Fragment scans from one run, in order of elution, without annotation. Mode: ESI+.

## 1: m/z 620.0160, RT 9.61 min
# mass/charge abundance
81.0623 821
87.0782 521
99.1186 523
117.1350 618
175.2004 782
186.1960 679
215.2303 311
228.9039 280
233.2605 352
244.2612 320
247.9243 983
248.2588 512
267.2799 999
273.2897 512
302.3221 277
322.3289 273
351.3578 392
380.3915 629
389.3987 340
409.4227 882
409.9294 426
429.4523 426
438.4557 568
447.4673 735
467.4834 352
487.5078 304
496.5185 471
505.5293 539

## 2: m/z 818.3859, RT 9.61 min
# mass/charge abundance
99.1165 125
117.1338 225
215.2482 191
233.2596 121
264.2785 109
325.3363 109
337.2216 225
535.4648 152
536.4734 112
544.5638 128
725.9596 112
745.5207 115
764.4511 161
764.4895 255
764.8190 140
765.1523 231
765.7688 137
797.8147 143
797.8505 279
798.3575 170
799.3707 125
814.7747 128
814.8464 853
815.3400 468
815.6999 125
815.8633 911
816.3726 999
816.8660 377

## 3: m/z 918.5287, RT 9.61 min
# mass/charge abundance
87.0769 552
99.1168 534
101.1354 320
115.1188 367
117.1356 850
157.1818 423
175.1982 953
186.1950 823
206.2171 333
215.2258 619
233.2636 619
244.2580 999
273.2928 871
302.3253 772
302.8218 322
331.3515 414
389.4037 796
447.4633 749
505.5242 779
563.5917 811
621.6527 971
679.7199 799
737.7816 908
738.7845 378
795.8502 570
796.8467 334
853.9042 459
916.9677 565

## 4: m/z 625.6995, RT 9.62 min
# mass/charge abundance
81.0613 428
99.1174 548
117.1350 709
157.1617 567
175.1974 360
186.1948 689
215.2258 298
233.2636 534
244.2608 474
247.9232 999
248.2539 459
267.2815 455
302.3228 453
305.9895 436
331.3360 414
371.3816 445
380.3917 451
380.8926 316
389.3986 674
409.4226 443
438.4576 316
447.4640 867
467.4865 459
496.5192 314
505.5280 391
506.5307 319
563.5920 546
621.6602 852

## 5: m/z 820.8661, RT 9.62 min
# mass/charge abundance
81.0633 41
101.1113 51
117.1371 79
157.1829 55
175.1989 53
206.2210 36
235.2561 72
235.7485 40
264.2816 71
295.2988 31
337.2334 46
351.3767 34
397.6724 33
429.4501 51
677.7164 38
763.7921 30
764.4734 61
764.8154 86
765.1665 36
765.4890 44
777.3211 32
797.8391 60
798.3533 38
816.8580 87
817.4095 32
818.3825 240
818.8911 263
820.8677 999

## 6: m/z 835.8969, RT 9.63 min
# mass/charge abundance
87.0767 129
99.1164 75
157.1605 77
157.1849 76
175.1989 199
242.2804 57
287.2933 107
337.2275 119
353.3746 68
365.2742 59
468.0159 55
505.5391 69
626.0340 53
664.7173 55
756.8043 61
758.3177 73
783.1537 64
783.5013 107
783.8323 131
831.8969 71
832.0479 57
832.2347 55
833.1660 57
833.4048 84
833.4424 111
833.9266 352
834.1507 61
835.8910 999

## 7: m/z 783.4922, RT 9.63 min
# mass/charge abundance
87.0763 254
117.1364 149
175.2006 94
197.1626 96
197.1881 76
200.1970 114
234.2077 77
261.2595 85
315.3265 88
325.3401 131
334.6788 103
438.9539 90
445.4066 88
472.4796 94
505.5183 105
525.5580 77
620.8021 79
621.6570 88
776.5060 79
779.7906 127
779.8393 162
780.5203 79
780.8027 98
781.5032 321
781.8384 190
781.8957 81
781.9422 107
783.4917 999

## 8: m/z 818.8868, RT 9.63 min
# mass/charge abundance
87.0773 170
99.1178 100
101.1071 243
157.1862 243
166.1889 131
235.2486 190
262.3089 134
270.1632 95
337.2373 237
338.2346 126
535.4677 114
537.4890 145
598.3234 98
691.1816 106
764.8197 95
773.7178 106
797.8568 391
798.3557 187
798.8531 198
814.5496 109
814.8453 466
815.3449 809
815.8694 999
816.3746 377
816.8804 366
816.9531 117
817.3842 223
818.8942 770

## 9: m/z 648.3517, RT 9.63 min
# mass/charge abundance
337.2335 999
338.2361 168
646.6802 55
648.3495 153

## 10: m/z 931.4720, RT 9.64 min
# mass/charge abundance
87.0772 130
101.1335 55
117.1361 131
175.1988 78
215.2323 47
389.4017 67
447.4604 101
448.4632 45
505.5282 115
563.5942 108
621.6591 140
622.6561 68
679.7184 166
680.7206 80
737.7786 133
738.7886 53
795.8436 121
853.9170 72
854.9126 50
907.9701 94
908.4687 76
911.9737 77
921.5028 52
922.0008 48
928.4966 194
928.9940 215
929.5195 999
931.4766 990

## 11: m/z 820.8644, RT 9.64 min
# mass/charge abundance
81.0626 39
87.0774 96
99.1173 117
117.1350 67
153.2015 53
157.1819 93
158.1865 47
206.2164 74
215.2452 68
337.2334 130
539.2845 51
603.6631 42
764.8233 67
765.1597 55
769.3253 68
769.8288 41
797.8549 86
798.3518 70
800.7675 43
816.3731 57
816.8322 49
816.9105 53
817.3295 51
818.3839 245
818.8331 70
818.8901 324
819.1973 43
820.8625 999

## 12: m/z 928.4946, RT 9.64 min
# mass/charge abundance
87.0766 457
99.1196 332
117.1337 538
175.1982 621
313.3198 268
331.3375 365
389.4044 375
447.4620 715
505.5270 812
561.5751 302
563.5880 747
621.6562 864
679.7189 663
737.7787 864
738.7863 260
793.8337 246
795.8472 437
796.8380 413
853.9357 264
854.9268 306
907.9561 290
908.4647 288
911.9688 443
912.9909 351
921.5096 272
924.9863 254
926.5204 288
928.4985 999

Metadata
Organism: Homo sapiens
Instrument: maXis
Preparation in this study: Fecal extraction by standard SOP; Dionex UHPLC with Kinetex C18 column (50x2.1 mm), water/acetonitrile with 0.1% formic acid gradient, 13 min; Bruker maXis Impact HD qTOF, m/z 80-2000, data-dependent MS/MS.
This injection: material: feces
Dataset: Danone fermentation study
